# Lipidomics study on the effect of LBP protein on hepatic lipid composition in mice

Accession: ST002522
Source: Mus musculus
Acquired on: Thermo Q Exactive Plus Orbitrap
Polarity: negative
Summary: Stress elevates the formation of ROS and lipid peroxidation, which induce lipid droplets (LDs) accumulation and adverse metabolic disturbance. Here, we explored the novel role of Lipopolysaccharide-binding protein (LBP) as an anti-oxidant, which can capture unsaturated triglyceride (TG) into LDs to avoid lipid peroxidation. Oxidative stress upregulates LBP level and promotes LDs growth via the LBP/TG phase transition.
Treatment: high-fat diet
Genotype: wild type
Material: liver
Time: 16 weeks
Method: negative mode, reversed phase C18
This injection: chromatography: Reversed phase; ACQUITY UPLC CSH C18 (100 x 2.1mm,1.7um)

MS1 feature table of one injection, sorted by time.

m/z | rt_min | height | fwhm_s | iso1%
769.4984 | 6.83 | 3.9e5 | 7 | 51
837.4848 | 6.83 | 7.7e4 | 7 | -
249.9619 | 6.83 | 5.1e4 | 43 | -
453.9229 | 6.83 | 4.8e4 | 123 | -
215.1634 | 6.83 | 4.6e4 | 89 | -
507.8723 | 6.85 | 5.9e4 | 37 | -
666.7739 | 6.85 | 4.4e4 | 19 | -
905.5139 | 6.87 | 1.4e5 | 6 | 58
582.8041 | 6.87 | 5.3e4 | 18 | -
211.8808 | 6.90 | 1.7e5 | 120 | -
376.9008 | 6.90 | 6.4e4 | 41 | -
512.8747 | 6.90 | 4.8e4 | 80 | -
725.3387 | 6.90 | 4.5e4 | 5 | -
468.8933 | 6.92 | 1.1e5 | 145 | -
640.8375 | 6.92 | 7.4e4 | 94 | -
901.5391 | 6.92 | 7.0e4 | 11 | -
692.8512 | 6.92 | 5.5e4 | 64 | -
855.4982 | 6.94 | 1.4e5 | 12 | -
646.8530 | 6.94 | 5.5e4 | 46 | -
843.5136 | 6.96 | 2.5e5 | 7 | 51
576.4522 | 6.96 | 9.4e4 | 7 | -
374.9040 | 6.98 | 1.3e5 | 114 | -
686.4606 | 6.98 | 1.2e5 | 7 | -
313.2001 | 6.98 | 5.4e4 | 38 | -
830.4922 | 7.01 | 9.3e4 | 11 | -
831.4976 | 7.01 | 8.9e4 | 15 | -
754.8212 | 7.01 | 4.8e4 | 19 | -
292.9847 | 7.01 | 4.6e4 | 120 | -
672.8551 | 7.01 | 4.6e4 | 77 | -
452.9197 | 7.03 | 4.4e5 | 117 | -
520.9066 | 7.03 | 3.0e5 | 114 | -
869.5295 | 7.03 | 1.1e5 | 7 | 54
400.9064 | 7.03 | 9.0e4 | 113 | -
368.8865 | 7.05 | 1.3e5 | 236 | -
240.9266 | 7.05 | 5.0e4 | 131 | -
406.8777 | 7.05 | 4.9e4 | 123 | -
276.7972 | 7.08 | 1.8e5 | 80 | -
793.4976 | 7.08 | 5.6e4 | 5 | -
273.1324 | 7.08 | 4.9e4 | 27 | -
881.5138 | 7.10 | 3.8e5 | 8 | 52
858.5449 | 7.10 | 7.5e4 | 5 | -
856.5013 | 7.12 | 6.1e4 | 23 | -
473.3604 | 7.14 | 2.0e5 | 8 | 41
795.5138 | 7.14 | 1.6e5 | 5 | -
332.9195 | 7.14 | 7.4e4 | 24 | -
718.7863 | 7.14 | 4.8e4 | 92 | -
513.3763 | 7.14 | 4.4e4 | 14 | -
307.8538 | 7.16 | 3.6e5 | 9 | -
472.8304 | 7.16 | 2.8e5 | 5 | -
221.0228 | 7.16 | 2.2e5 | 5 | -
443.8275 | 7.16 | 2.1e5 | 5 | -
262.7669 | 7.16 | 2.0e5 | 7 | -
260.7702 | 7.16 | 1.7e5 | 7 | -
371.8983 | 7.16 | 1.5e5 | 5 | -
252.7757 | 7.16 | 1.4e5 | 4 | -
229.8724 | 7.16 | 1.4e5 | 5 | -
272.8334 | 7.16 | 1.4e5 | 4 | -
285.9063 | 7.16 | 1.4e5 | 5 | -
540.8170 | 7.16 | 1.2e5 | 5 | -
439.8853 | 7.16 | 1.1e5 | 138 | -
214.9982 | 7.16 | 1.1e5 | 118 | -
254.7729 | 7.16 | 9.4e4 | 11 | -
410.8619 | 7.16 | 7.6e4 | 45 | -
375.8753 | 7.16 | 7.2e4 | 146 | -
231.8694 | 7.16 | 5.9e4 | 9 | -
608.8065 | 7.16 | 5.6e4 | 11 | -
501.8567 | 7.16 | 5.6e4 | 11 | -
232.9299 | 7.16 | 5.3e4 | 22 | -
392.8931 | 7.16 | 4.6e4 | 72 | -
267.1417 | 7.16 | 4.6e4 | 19 | -
846.5265 | 7.19 | 1.3e5 | 15 | 58
271.1895 | 7.19 | 7.3e4 | 104 | -
395.9055 | 7.19 | 4.9e4 | 93 | -
411.8782 | 7.19 | 4.5e4 | 130 | -
872.5393 | 7.21 | 1.7e5 | 8 | 71
498.9122 | 7.21 | 5.4e4 | 114 | -
390.8677 | 7.21 | 4.8e4 | 48 | -
887.5008 | 7.23 | 3.8e5 | 7 | 49
604.4584 | 7.23 | 2.7e5 | 8 | -
955.4880 | 7.23 | 1.7e5 | 7 | 54
215.0671 | 7.23 | 4.7e4 | 22 | -
299.1842 | 7.23 | 4.4e4 | 57 | -
862.5763 | 7.26 | 9.5e4 | 16 | -
1023.4751 | 7.26 | 8.1e4 | 5 | -
842.5504 | 7.26 | 5.0e4 | 7 | -
857.5133 | 7.28 | 1.3e5 | 10 | 32
510.8779 | 7.28 | 1.1e5 | 114 | -
402.8821 | 7.28 | 1.0e5 | 178 | -
225.1476 | 7.28 | 4.6e4 | 23 | -
845.5290 | 7.30 | 1.7e5 | 7 | -
380.7114 | 7.30 | 7.0e4 | 16 | -
325.8599 | 7.30 | 5.8e4 | 127 | -
438.8709 | 7.30 | 4.5e4 | 46 | -
922.5556 | 7.32 | 2.3e5 | 6 | 60
301.5427 | 7.32 | 9.8e4 | 4 | -
588.8332 | 7.32 | 6.0e4 | 25 | -
850.5416 | 7.35 | 1.8e5 | 9 | 48
694.4258 | 7.35 | 6.7e4 | 8 | -
702.8077 | 7.35 | 5.7e4 | 41 | -
1438.7591 | 7.37 | 8.1e4 | 7 | -
588.6874 | 7.37 | 6.8e4 | 27 | -
874.5414 | 7.37 | 5.2e4 | 6 | -
214.9910 | 7.39 | 6.0e4 | 50 | -
918.5287 | 7.39 | 5.7e4 | 11 | -
244.8862 | 7.39 | 5.5e4 | 94 | -
901.5393 | 7.42 | 1.4e5 | 11 | 45
704.4469 | 7.42 | 1.2e5 | 5 | -
869.5251 | 7.42 | 1.2e5 | 7 | -
446.3738 | 7.42 | 1.1e5 | 7 | -
734.4572 | 7.42 | 9.2e4 | 5 | -
594.8506 | 7.42 | 4.5e4 | 20 | -
435.8910 | 7.44 | 1.2e5 | 150 | -
307.8541 | 7.44 | 8.8e4 | 12 | -
336.8566 | 7.44 | 8.6e4 | 12 | -
503.8791 | 7.44 | 7.2e4 | 8 | -
239.9476 | 7.44 | 6.1e4 | 7 | -
225.8955 | 7.44 | 5.3e4 | 27 | -
831.4984 | 7.46 | 1.5e5 | 8 | 60
745.4995 | 7.46 | 1.1e5 | 12 | 57
933.5292 | 7.46 | 7.2e4 | 7 | -
215.0237 | 7.46 | 4.7e4 | 14 | -
566.8996 | 7.46 | 4.5e4 | 66 | -
1167.6947 | 7.48 | 2.0e5 | 7 | 72
821.5295 | 7.48 | 1.6e5 | 14 | -
238.9298 | 7.48 | 1.2e5 | 160 | -
656.8185 | 7.48 | 5.7e4 | 20 | -
1151.6999 | 7.50 | 2.5e5 | 7 | 58
890.5119 | 7.50 | 1.3e5 | 11 | -
784.4881 | 7.50 | 1.0e5 | 7 | 54
931.4891 | 7.50 | 1.0e5 | 6 | -
262.8779 | 7.50 | 7.9e4 | 68 | -
958.5019 | 7.50 | 6.3e4 | 10 | -
1235.6777 | 7.50 | 5.9e4 | 7 | -
273.1324 | 7.50 | 4.6e4 | 19 | -
588.8943 | 7.53 | 1.9e5 | 114 | -
863.5007 | 7.53 | 1.9e5 | 7 | 45
616.4587 | 7.53 | 5.6e4 | 10 | -
719.5306 | 7.55 | 2.4e5 | 8 | 40
308.9138 | 7.55 | 6.7e4 | 114 | -
824.5398 | 7.57 | 4.0e5 | 7 | 53
949.5007 | 7.57 | 3.5e5 | 7 | 54
630.4739 | 7.57 | 2.4e5 | 8 | 37
656.4506 | 7.57 | 2.3e5 | 7 | 34
1017.4876 | 7.57 | 1.5e5 | 7 | 68
837.4851 | 7.57 | 1.1e5 | 5 | -
370.8839 | 7.57 | 5.7e4 | 25 | -
314.9303 | 7.57 | 4.9e4 | 107 | -
275.1481 | 7.57 | 4.6e4 | 37 | -
384.8591 | 7.60 | 1.3e5 | 170 | -
1085.4737 | 7.60 | 1.2e5 | 5 | -
664.4158 | 7.60 | 1.1e5 | 7 | 64
724.4370 | 7.60 | 6.9e4 | 11 | -
1102.5160 | 7.62 | 1.4e5 | 5 | -
442.8913 | 7.62 | 1.2e5 | 115 | -
778.5097 | 7.62 | 9.3e4 | 5 | -
385.9365 | 7.62 | 5.1e4 | 22 | -
253.1062 | 7.62 | 5.1e4 | 19 | -
205.0236 | 7.62 | 4.6e4 | 67 | -
1034.5299 | 7.64 | 3.5e5 | 7 | 52
916.5264 | 7.64 | 3.1e5 | 12 | 50
888.5261 | 7.64 | 9.2e4 | 5 | -
420.9033 | 7.64 | 7.4e4 | 15 | -
297.2049 | 7.64 | 6.6e4 | 92 | -
232.9128 | 7.64 | 5.2e4 | 19 | -
325.9043 | 7.64 | 5.0e4 | 27 | -
298.9999 | 7.64 | 4.6e4 | 16 | -
292.0426 | 7.64 | 4.5e4 | 49 | -
984.5146 | 7.66 | 1.9e5 | 11 | 56
1052.5004 | 7.66 | 1.0e5 | 5 | -
430.9251 | 7.66 | 8.3e4 | 50 | -
506.3323 | 7.66 | 5.8e4 | 34 | -
1046.4850 | 7.66 | 5.6e4 | 7 | -
512.8749 | 7.66 | 5.1e4 | 35 | -
902.5424 | 7.66 | 4.9e4 | 7 | -
839.5005 | 7.69 | 3.5e5 | 7 | 57
907.4857 | 7.69 | 1.5e5 | 5 | -
975.4750 | 7.69 | 7.5e4 | 5 | -
444.8880 | 7.69 | 6.7e4 | 71 | -
907.5313 | 7.71 | 1.8e5 | 8 | 49
390.8676 | 7.71 | 5.4e4 | 10 | -
412.8494 | 7.71 | 5.1e4 | 10 | -
745.5456 | 7.73 | 4.2e5 | 7 | 43
890.4452 | 7.73 | 1.3e5 | 8 | 47
886.4331 | 7.73 | 9.1e4 | 8 | -
906.4175 | 7.73 | 8.3e4 | 10 | -
974.4064 | 7.73 | 5.9e4 | 7 | 73
269.1376 | 7.73 | 5.5e4 | 15 | -
361.8873 | 7.73 | 4.8e4 | 73 | -
824.5404 | 7.75 | 4.2e5 | 8 | 49
964.4504 | 7.75 | 2.8e5 | 10 | 58
874.4801 | 7.75 | 1.8e5 | 8 | 48
892.5258 | 7.75 | 1.2e5 | 8 | 51
864.4508 | 7.75 | 1.1e5 | 7 | -
813.5325 | 7.75 | 8.1e4 | 6 | -
1100.4238 | 7.75 | 7.4e4 | 10 | -
1042.3928 | 7.75 | 7.1e4 | 6 | -
948.4223 | 7.75 | 6.5e4 | 8 | -
201.6234 | 7.75 | 6.1e4 | 7 | -
507.8724 | 7.75 | 5.2e4 | 14 | -
904.4595 | 7.75 | 5.2e4 | 7 | -
913.4468 | 7.75 | 4.8e4 | 10 | -
981.4318 | 7.75 | 4.5e4 | 7 | -
362.9384 | 7.78 | 1.9e5 | 117 | -
1032.4374 | 7.78 | 1.5e5 | 10 | 46
656.8814 | 7.78 | 7.9e4 | 134 | -
225.9581 | 7.78 | 5.5e4 | 27 | -
330.9188 | 7.78 | 5.3e4 | 7 | -
513.3402 | 7.78 | 4.9e4 | 14 | -
248.0545 | 7.78 | 4.5e4 | 18 | -
443.8624 | 7.80 | 6.2e4 | 42 | -
460.3272 | 7.80 | 4.9e4 | 31 | -
866.5109 | 7.82 | 1.8e5 | 6 | -
934.5009 | 7.82 | 8.6e4 | 6 | -
207.0645 | 7.82 | 6.6e4 | 44 | -
832.5089 | 7.85 | 2.9e5 | 14 | -
215.0201 | 7.85 | 1.7e5 | 344 | -
790.4991 | 7.85 | 1.3e5 | 6 | -
232.9299 | 7.85 | 5.5e4 | 18 | -
1123.4442 | 7.87 | 2.1e5 | 6 | 79
469.0180 | 7.87 | 7.9e4 | 19 | -
215.0647 | 7.87 | 7.4e4 | 65 | -
255.1946 | 7.87 | 6.7e4 | 12 | -
243.0856 | 7.87 | 5.7e4 | 29 | -
915.4717 | 7.90 | 3.9e5 | 8 | 51
1129.4611 | 7.90 | 3.7e5 | 8 | 51
230.9538 | 7.90 | 3.3e5 | 53 | -
957.4354 | 7.90 | 3.2e5 | 7 | 63
1025.4256 | 7.90 | 3.0e5 | 6 | 60
214.6292 | 7.90 | 2.4e5 | 7 | -
983.4566 | 7.90 | 2.2e5 | 12 | 58
214.3848 | 7.90 | 1.9e5 | 8 | -
977.4642 | 7.90 | 1.8e5 | 6 | 92
999.4428 | 7.90 | 1.8e5 | 7 | -
214.9957 | 7.90 | 1.7e5 | 298 | -
1197.4486 | 7.90 | 1.7e5 | 7 | 68
942.4891 | 7.90 | 1.6e5 | 13 | 69
1094.4118 | 7.90 | 1.4e5 | 8 | -
1010.4721 | 7.90 | 1.3e5 | 10 | -
217.0279 | 7.90 | 5.4e4 | 11 | -
301.5406 | 7.92 | 3.6e5 | 8 | -
500.3643 | 7.92 | 1.5e5 | 93 | -
1067.4291 | 7.92 | 1.5e5 | 7 | -
316.2550 | 7.92 | 1.4e5 | 10 | -
341.1062 | 7.92 | 1.4e5 | 14 | -
213.0749 | 7.92 | 1.3e5 | 10 | -
1077.4502 | 7.92 | 1.0e5 | 10 | -
314.2396 | 7.92 | 8.1e4 | 40 | -
344.1329 | 7.92 | 7.8e4 | 22 | -
215.1632 | 7.92 | 7.1e4 | 41 | -
267.1946 | 7.92 | 6.9e4 | 26 | -
213.0133 | 7.92 | 5.3e4 | 36 | -
1078.5164 | 7.94 | 1.8e5 | 8 | 83
247.1167 | 7.94 | 1.7e5 | 147 | -
864.5265 | 7.94 | 1.6e5 | 8 | -
933.5226 | 7.94 | 1.4e5 | 5 | -
1004.5133 | 7.94 | 1.4e5 | 10 | -
1146.5037 | 7.94 | 1.0e5 | 7 | -
201.0748 | 7.96 | 1.1e5 | 62 | -
241.0235 | 7.96 | 7.8e4 | 47 | -
215.9857 | 7.96 | 7.7e4 | 21 | -
527.3917 | 7.96 | 6.7e4 | 60 | -
797.5294 | 7.99 | 4.2e5 | 7 | -
1087.4898 | 7.99 | 4.2e5 | 7 | 52
960.5139 | 7.99 | 3.0e5 | 7 | 67
1013.4872 | 7.99 | 2.8e5 | 7 | -
387.1117 | 7.99 | 2.0e5 | 43 | -
941.4817 | 7.99 | 1.7e5 | 10 | -
1149.4572 | 7.99 | 1.3e5 | 7 | -
1003.4795 | 7.99 | 1.1e5 | 6 | -
221.1332 | 7.99 | 9.9e4 | 6 | -
1223.4625 | 7.99 | 8.6e4 | 6 | -
442.8913 | 7.99 | 6.2e4 | 11 | -
602.4790 | 8.01 | 4.3e5 | 8 | 51
1155.4768 | 8.01 | 2.2e5 | 6 | -
306.9351 | 8.01 | 2.2e5 | 95 | -
984.5151 | 8.01 | 2.1e5 | 7 | 57
220.8822 | 8.01 | 2.1e5 | 7 | -
1081.4738 | 8.01 | 1.7e5 | 6 | 76
1051.4428 | 8.01 | 1.6e5 | 12 | -
1119.4283 | 8.01 | 1.5e5 | 12 | -
981.4962 | 8.01 | 1.2e5 | 6 | -
1052.5010 | 8.01 | 1.0e5 | 6 | -
341.2671 | 8.01 | 6.6e4 | 12 | -
228.1585 | 8.01 | 6.4e4 | 11 | -
269.1373 | 8.01 | 5.8e4 | 15 | -
243.1945 | 8.01 | 5.6e4 | 43 | -
334.8952 | 8.01 | 5.5e4 | 21 | -
842.5116 | 8.03 | 2.4e5 | 7 | -
309.2049 | 8.03 | 1.4e5 | 84 | -
910.4999 | 8.03 | 9.4e4 | 6 | -
1037.4754 | 8.06 | 2.9e5 | 7 | 62
850.4808 | 8.06 | 2.7e5 | 8 | 47
934.4370 | 8.06 | 1.7e5 | 8 | -
866.4442 | 8.06 | 1.4e5 | 8 | -
1002.4222 | 8.06 | 1.2e5 | 6 | -
963.4714 | 8.06 | 1.1e5 | 6 | -
1008.4380 | 8.06 | 1.1e5 | 10 | -
909.5451 | 8.06 | 1.0e5 | 8 | -
254.9370 | 8.06 | 1.0e5 | 40 | -
208.3786 | 8.06 | 1.0e5 | 6 | -
891.4704 | 8.06 | 8.8e4 | 6 | -
468.8933 | 8.06 | 8.4e4 | 10 | -
504.8621 | 8.06 | 7.0e4 | 36 | -
356.9185 | 8.06 | 6.8e4 | 40 | -
271.1168 | 8.06 | 6.7e4 | 12 | -
510.8779 | 8.06 | 6.7e4 | 11 | -
950.4064 | 8.06 | 6.4e4 | 6 | -
882.4177 | 8.06 | 5.6e4 | 6 | -
940.4490 | 8.08 | 3.0e5 | 8 | 38
664.4159 | 8.08 | 2.7e5 | 7 | -
694.4259 | 8.08 | 2.3e5 | 6 | -
333.1329 | 8.08 | 1.6e5 | 72 | -
1105.4618 | 8.08 | 1.5e5 | 6 | -
228.9581 | 8.08 | 7.5e4 | 42 | -
840.4519 | 8.08 | 6.9e4 | 8 | -
959.4595 | 8.08 | 6.7e4 | 8 | -
384.8593 | 8.08 | 6.7e4 | 7 | -
243.0602 | 8.08 | 6.5e4 | 37 | -
384.8722 | 8.08 | 6.4e4 | 8 | -
262.1357 | 8.08 | 4.9e4 | 35 | -
332.9194 | 8.08 | 4.8e4 | 12 | -
904.5237 | 8.10 | 1.9e5 | 7 | -
375.8751 | 8.10 | 6.4e4 | 10 | -
592.8335 | 8.10 | 4.7e4 | 10 | -
719.4825 | 8.12 | 1.2e5 | 6 | -
878.2107 | 8.12 | 1.1e5 | 4 | -
238.9298 | 8.12 | 8.5e4 | 8 | -
588.8942 | 8.12 | 8.2e4 | 11 | -
972.5102 | 8.12 | 6.9e4 | 7 | -
745.4798 | 8.12 | 6.1e4 | 12 | -
995.5043 | 8.15 | 2.0e5 | 7 | -
895.5314 | 8.15 | 1.2e5 | 6 | -
766.4988 | 8.15 | 8.5e4 | 8 | -
898.4719 | 8.15 | 8.0e4 | 15 | 65
374.9041 | 8.15 | 7.8e4 | 14 | -
927.5173 | 8.17 | 4.0e5 | 7 | 60
936.5142 | 8.17 | 3.4e5 | 12 | 51
900.5704 | 8.17 | 2.7e5 | 8 | 53
1004.5030 | 8.17 | 1.4e5 | 14 | 48
549.1638 | 8.17 | 1.0e5 | 24 | -
1072.4894 | 8.17 | 9.4e4 | 13 | -
710.4725 | 8.17 | 7.5e4 | 6 | -
228.7966 | 8.17 | 4.6e4 | 31 | -
854.4904 | 8.19 | 3.4e5 | 10 | 46
1064.4720 | 8.19 | 2.8e5 | 6 | 42
1122.5036 | 8.19 | 2.5e5 | 8 | 59
1116.4854 | 8.19 | 2.1e5 | 8 | 69
934.5165 | 8.19 | 1.6e5 | 6 | 71
922.4770 | 8.19 | 1.4e5 | 10 | 45
1184.4731 | 8.19 | 1.2e5 | 7 | -
1132.4595 | 8.19 | 1.2e5 | 12 | -
1190.4906 | 8.19 | 1.0e5 | 7 | -
257.1738 | 8.19 | 9.7e4 | 42 | -
930.4962 | 8.19 | 7.1e4 | 11 | -
312.2238 | 8.19 | 6.2e4 | 39 | -
513.3400 | 8.19 | 5.7e4 | 33 | -
257.2101 | 8.19 | 5.4e4 | 22 | -
980.5125 | 8.22 | 3.9e5 | 7 | 57
908.5130 | 8.22 | 3.7e5 | 7 | -
1048.5001 | 8.22 | 3.3e5 | 7 | 51
212.6388 | 8.22 | 2.8e5 | 7 | -
996.4861 | 8.22 | 2.7e5 | 6 | 42
976.5010 | 8.22 | 2.2e5 | 8 | 47
902.5173 | 8.22 | 2.1e5 | 7 | 61
221.0228 | 8.22 | 2.0e5 | 10 | -
212.8896 | 8.22 | 1.6e5 | 6 | -
493.2386 | 8.22 | 1.5e5 | 8 | -
213.1113 | 8.22 | 1.5e5 | 78 | -
910.5113 | 8.22 | 1.4e5 | 6 | -
212.6451 | 8.22 | 1.3e5 | 7 | -
867.5458 | 8.22 | 1.1e5 | 6 | -
346.0155 | 8.22 | 9.8e4 | 6 | -
1044.4874 | 8.22 | 9.4e4 | 7 | -
202.0126 | 8.22 | 9.3e4 | 87 | -
243.0854 | 8.22 | 8.3e4 | 14 | -
289.8832 | 8.22 | 7.1e4 | 32 | -
275.1480 | 8.22 | 6.9e4 | 28 | -
297.2050 | 8.22 | 6.7e4 | 28 | -
990.4647 | 8.22 | 6.2e4 | 10 | -
282.2496 | 8.22 | 5.3e4 | 24 | -
492.3580 | 8.22 | 5.1e4 | 11 | -
214.1430 | 8.22 | 5.0e4 | 14 | -
225.9581 | 8.22 | 4.8e4 | 24 | -
210.9476 | 8.24 | 2.7e5 | 46 | -
765.5717 | 8.24 | 2.4e5 | 6 | -
862.5543 | 8.24 | 2.0e5 | 7 | 79
557.4541 | 8.24 | 1.4e5 | 8 | -
203.0583 | 8.24 | 1.1e5 | 264 | -
499.4124 | 8.24 | 1.0e5 | 15 | -
795.5137 | 8.24 | 9.4e4 | 6 | -
792.5126 | 8.24 | 8.9e4 | 6 | -
239.1269 | 8.24 | 7.7e4 | 28 | -
272.2294 | 8.24 | 6.9e4 | 35 | -
833.5564 | 8.24 | 6.7e4 | 8 | -
203.0905 | 8.24 | 5.9e4 | 17 | -
336.9391 | 8.24 | 5.8e4 | 21 | -
379.9188 | 8.24 | 5.3e4 | 29 | -
572.1749 | 8.24 | 4.7e4 | 8 | -
758.4932 | 8.26 | 1.5e5 | 11 | 44
961.5190 | 8.26 | 1.4e5 | 12 | -
